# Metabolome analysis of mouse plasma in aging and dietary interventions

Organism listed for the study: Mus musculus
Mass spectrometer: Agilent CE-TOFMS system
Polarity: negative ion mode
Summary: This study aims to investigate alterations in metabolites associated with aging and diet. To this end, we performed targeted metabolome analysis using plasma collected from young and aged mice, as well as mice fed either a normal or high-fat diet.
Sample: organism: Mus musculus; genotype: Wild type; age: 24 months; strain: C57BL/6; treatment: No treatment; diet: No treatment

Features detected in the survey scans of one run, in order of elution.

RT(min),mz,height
21.39,682.030,1.6e3
21.41,60.129,8.7e3
21.41,118.736,1.6e3
21.41,118.666,1.6e3
21.42,120.945,2.3e3
21.43,58.581,3.2e3
21.44,59.895,8.2e3
21.44,61.774,1.4e3
21.45,120.173,6.9e3
21.45,60.184,6.5e3
21.45,62.029,2.5e3
21.45,61.554,1.6e3
21.46,194.984,2.7e3
21.46,92.430,2.4e3
21.46,106.021,1.7e3
21.46,61.595,1.6e3
21.46,118.755,1.6e3
21.46,92.660,1.5e3
21.47,118.780,1.5e3
21.48,120.319,4.8e3
21.50,121.791,1.4e3
21.53,134.043,2.9e3
21.53,61.600,1.6e3
21.54,92.313,3.3e3
21.55,65.997,1.6e3
21.55,150.048,1.4e3
21.56,120.536,3.7e3
21.56,60.727,2.9e3
21.56,91.036,1.9e3
21.56,118.971,1.7e3
21.56,124.035,1.6e3
21.56,121.624,1.5e3
21.60,144.995,2.2e3
21.60,61.408,1.9e3
21.61,121.136,2.9e3
21.61,118.210,2.0e3
21.61,118.653,1.7e3
21.62,61.226,2.3e3
21.63,121.765,1.4e3
21.64,92.223,4.1e3
21.65,60.337,5.0e3
21.66,62.025,2.4e3
21.66,61.837,1.4e3
21.67,59.841,9.3e3
21.68,92.132,1.0e4
21.68,58.918,4.2e3
21.68,60.917,2.6e3
21.70,59.797,9.8e3
21.70,61.208,2.3e3
21.70,61.281,2.3e3
21.71,121.419,1.9e3
21.71,121.540,1.7e3
21.71,61.545,1.7e3
21.72,60.166,6.9e3
21.72,92.313,3.2e3
21.73,60.509,3.8e3
21.73,120.997,2.3e3
21.73,118.933,1.7e3
21.73,66.000,1.4e3
21.74,58.651,4.0e3
21.76,118.691,1.6e3
21.76,121.714,1.4e3
21.78,119.962,6.3e3
21.80,120.344,4.7e3
21.80,58.971,4.4e3
21.80,91.037,2.3e3
21.80,62.022,2.1e3
21.83,121.407,1.8e3
21.84,120.173,7.0e3
21.85,94.016,4.6e3
21.85,60.419,4.4e3
21.85,61.308,2.0e3
21.85,118.971,1.7e3
21.86,58.655,3.7e3
21.86,58.571,2.9e3
21.87,60.817,2.7e3
21.87,123.993,1.7e3
21.88,62.028,2.3e3
21.88,344.977,1.4e3
21.90,119.834,7.8e3
21.90,120.523,3.9e3
21.91,60.582,3.6e3
21.91,134.047,2.7e3
21.91,61.336,2.0e3
21.91,106.025,1.8e3
21.91,123.990,1.6e3
21.92,118.743,1.7e3
21.93,92.190,5.0e3
21.93,118.343,1.8e3
21.93,106.021,1.8e3
21.93,61.564,1.6e3
21.93,117.984,1.5e3
21.94,118.312,1.9e3
21.94,94.991,1.8e3
21.95,119.988,5.9e3
21.95,58.794,4.0e3
21.95,60.663,3.4e3
21.96,120.242,5.5e3
21.96,121.406,1.8e3
21.96,121.560,1.7e3
21.97,61.719,1.5e3
21.98,119.981,6.3e3
21.98,60.713,3.2e3
21.98,60.736,2.9e3
22.00,89.024,1.4e3
22.01,121.214,2.2e3
22.01,61.244,2.1e3
22.01,61.317,2.0e3
22.01,118.122,1.9e3
22.02,60.459,4.2e3
22.05,59.783,1.0e4
22.05,58.937,4.4e3
22.05,144.995,2.3e3
22.06,60.184,6.8e3
22.06,60.945,2.4e3
22.06,61.400,1.8e3
22.07,118.895,1.5e3
22.09,106.020,1.8e3
22.10,92.218,4.5e3
22.10,94.996,1.6e3
22.11,60.112,8.8e3
22.11,60.283,5.2e3
22.11,118.514,1.8e3
22.12,118.927,1.7e3
22.13,60.166,6.8e3
22.13,123.993,1.8e3
22.13,150.043,1.6e3
22.14,61.354,2.0e3
22.15,120.173,7.1e3
22.15,120.677,3.1e3
22.15,120.728,2.9e3
22.15,120.991,2.3e3
22.16,92.313,3.2e3
22.16,92.358,2.8e3
22.16,144.991,2.2e3
22.16,118.818,1.6e3
22.17,61.408,1.8e3
22.19,194.984,2.7e3
22.19,121.625,1.5e3
22.21,60.147,7.5e3
22.22,120.319,4.9e3
22.22,58.589,3.4e3
22.23,119.988,6.1e3
22.23,121.227,2.2e3
22.24,60.736,3.2e3
22.25,59.896,8.1e3
22.25,118.964,1.8e3
22.26,58.860,4.0e3
22.26,60.876,2.8e3
22.26,118.698,1.6e3
22.27,144.995,2.1e3
22.29,58.709,4.1e3
22.30,294.982,2.1e3
22.31,61.281,2.2e3
22.31,121.599,1.5e3
22.31,89.023,1.5e3
22.31,124.035,1.5e3
22.32,58.562,3.0e3
22.32,61.865,1.5e3
22.33,60.166,6.6e3
22.33,118.185,2.0e3
22.33,118.148,1.8e3
22.33,123.993,1.8e3
22.34,120.753,2.9e3
22.34,91.035,2.0e3
22.36,120.191,7.0e3
22.36,121.143,2.7e3
22.36,61.408,1.9e3
22.36,61.536,1.7e3
22.36,123.989,1.6e3
22.37,61.135,2.8e3
22.37,106.021,1.7e3
22.37,77.022,1.7e3
22.37,118.641,1.7e3
22.37,180.087,1.5e3
22.40,58.642,3.9e3
22.40,118.224,1.9e3
22.40,94.991,1.8e3
22.41,61.090,3.0e3
22.41,124.041,1.6e3
22.42,58.919,4.1e3
22.43,60.491,3.9e3
22.43,120.843,2.7e3
22.43,118.780,1.6e3
22.44,120.275,5.1e3
22.44,61.190,2.3e3
22.45,119.847,7.9e3
22.45,119.974,6.6e3
22.45,60.202,6.3e3
22.45,120.434,4.1e3
22.45,194.988,2.5e3
22.46,58.941,4.5e3
22.49,92.375,2.9e3
22.49,121.253,2.0e3
22.50,120.498,3.8e3
22.50,73.030,1.4e3
22.51,60.117,8.8e3
22.51,60.143,7.1e3
22.51,120.932,2.4e3
22.54,106.024,1.8e3
22.54,61.682,1.6e3
22.55,58.811,4.2e3
22.55,61.163,2.4e3
22.56,58.789,4.1e3
22.58,120.574,3.5e3
22.58,92.386,2.7e3
22.58,294.981,1.9e3
22.58,123.994,1.7e3
22.59,119.732,1.0e4
22.59,61.957,1.4e3
22.60,120.798,2.7e3
22.60,118.400,1.9e3
22.60,106.021,1.8e3
22.61,118.527,1.8e3
22.62,118.933,1.7e3
22.62,150.048,1.4e3
22.63,61.454,1.8e3
22.64,58.941,4.4e3
22.64,60.672,3.2e3
22.64,77.023,1.7e3
22.65,120.625,3.3e3
22.65,61.272,2.2e3
22.65,61.472,1.7e3
22.65,121.766,1.4e3
22.66,118.844,1.5e3
22.68,120.779,2.6e3
22.68,72.994,1.4e3
22.69,134.043,2.7e3
22.70,60.903,2.7e3
22.70,121.791,1.4e3
22.71,120.920,2.5e3
22.71,121.676,1.5e3
22.72,106.025,1.8e3
22.73,120.274,5.1e3
22.73,60.872,2.6e3
22.73,61.299,2.1e3
22.74,58.594,3.3e3
22.74,61.696,1.5e3
22.75,120.434,4.2e3
22.75,58.829,4.0e3
22.75,106.021,1.9e3
22.75,61.509,1.8e3
22.78,121.624,1.5e3
22.81,123.989,1.8e3
22.81,682.023,1.7e3
22.82,61.600,1.6e3
22.82,118.780,1.5e3
22.83,60.116,8.8e3
22.83,92.162,5.9e3
22.83,121.855,1.3e3
22.85,60.202,6.4e3
22.85,58.941,4.3e3
22.85,60.464,4.2e3
22.85,61.144,2.5e3
22.85,61.345,2.0e3
22.85,118.590,1.7e3
22.85,118.933,1.7e3
22.85,62.085,1.4e3
22.86,60.555,3.6e3
22.86,60.944,2.6e3
22.86,61.454,1.8e3
22.88,121.143,2.5e3
22.88,61.842,1.4e3
22.89,61.090,3.2e3
22.90,120.351,4.8e3
22.90,120.606,3.2e3
22.90,60.926,2.5e3
22.90,121.329,1.9e3
22.92,61.390,1.8e3
22.93,60.405,4.5e3
22.93,194.984,2.7e3
22.93,121.233,2.2e3
22.94,121.188,2.3e3
22.95,60.184,6.5e3
22.95,344.977,1.5e3
22.96,294.981,2.1e3
22.96,121.278,2.0e3
22.98,61.171,2.4e3
22.99,60.536,3.8e3
22.99,118.470,2.0e3
22.99,118.957,1.6e3
23.00,58.802,4.0e3
23.00,118.927,1.7e3
23.01,58.941,4.6e3
23.02,60.500,4.0e3
23.03,120.172,7.2e3
23.04,194.988,2.9e3
23.04,118.565,1.7e3
23.04,124.035,1.6e3
23.05,121.791,1.4e3
23.07,58.972,4.2e3
23.07,92.224,4.2e3
23.07,60.663,3.3e3
23.07,118.217,1.9e3
23.07,118.495,1.8e3
23.07,61.902,1.4e3
23.08,92.380,2.8e3
23.08,91.036,1.8e3
23.08,77.022,1.7e3
23.09,120.396,4.4e3
23.09,121.214,2.3e3
23.10,60.523,4.1e3
23.10,61.172,2.3e3
23.10,118.324,1.9e3
23.11,60.808,2.7e3
23.13,92.559,1.7e3
23.14,92.504,1.9e3
23.15,92.162,5.6e3
23.15,58.941,4.7e3
23.17,60.727,3.0e3
23.17,61.235,2.1e3
23.17,118.971,1.7e3
23.17,121.727,1.5e3
23.18,106.021,1.7e3
23.18,118.666,1.6e3
23.18,118.831,1.6e3
23.19,120.568,3.7e3
23.20,121.278,2.0e3
23.21,121.239,2.2e3
23.21,150.048,1.4e3
23.22,682.021,1.6e3
23.23,120.881,2.6e3
23.23,134.047,2.4e3
23.25,60.206,6.2e3
23.25,118.933,1.8e3
23.27,58.937,4.7e3
23.28,61.254,2.2e3
23.28,123.993,1.8e3
23.28,65.999,1.4e3
23.29,194.988,2.8e3
23.31,118.211,1.8e3
23.31,94.992,1.6e3
23.32,120.760,2.8e3
23.33,77.999,3.3e3
23.33,118.628,1.6e3
23.34,120.173,7.4e3
23.34,61.582,1.7e3
23.34,89.027,1.3e3
23.35,61.240,2.2e3
23.35,118.065,1.8e3
23.37,121.605,1.7e3
23.37,121.688,1.5e3
23.38,60.166,6.8e3
23.38,60.645,3.1e3
23.39,60.922,2.4e3
23.39,61.879,1.4e3
23.40,682.030,1.5e3
23.41,60.491,3.9e3
23.41,61.090,3.1e3
23.41,118.729,1.6e3
23.42,121.663,1.5e3
23.42,62.067,1.3e3
23.43,123.990,1.8e3
23.44,77.023,1.6e3
23.47,60.116,8.6e3
23.47,144.995,2.1e3
23.47,61.390,2.0e3
23.47,61.449,1.9e3
23.48,60.143,7.1e3
23.48,124.035,1.6e3
23.49,58.838,4.1e3
23.49,344.977,1.4e3
23.50,60.351,5.1e3
23.50,58.616,3.5e3
23.50,120.728,2.8e3
23.50,106.021,1.9e3
23.50,61.764,1.4e3
23.51,59.859,8.8e3
23.51,144.991,2.4e3
23.51,61.422,2.0e3
23.51,118.685,1.7e3
23.52,60.641,3.3e3
23.53,61.792,1.4e3
23.53,117.934,1.4e3
23.55,60.166,6.7e3
23.57,60.963,2.4e3
23.57,124.039,1.4e3
23.58,92.313,3.4e3
23.59,92.162,5.5e3
23.59,58.838,4.2e3
23.59,123.993,1.8e3
23.59,94.995,1.6e3
23.60,91.038,2.3e3
23.61,61.500,1.7e3
23.62,60.129,8.5e3
23.62,118.312,1.9e3
23.62,61.477,1.7e3
23.63,92.336,3.1e3
23.63,120.740,2.8e3
23.63,194.984,2.5e3
23.64,60.184,6.8e3
23.64,61.139,2.6e3
23.64,120.971,2.4e3
23.64,144.995,1.9e3
23.64,124.035,1.7e3
23.66,59.841,9.2e3
23.66,120.173,7.1e3
23.66,77.996,4.3e3
23.66,121.137,2.6e3
23.66,61.276,2.2e3
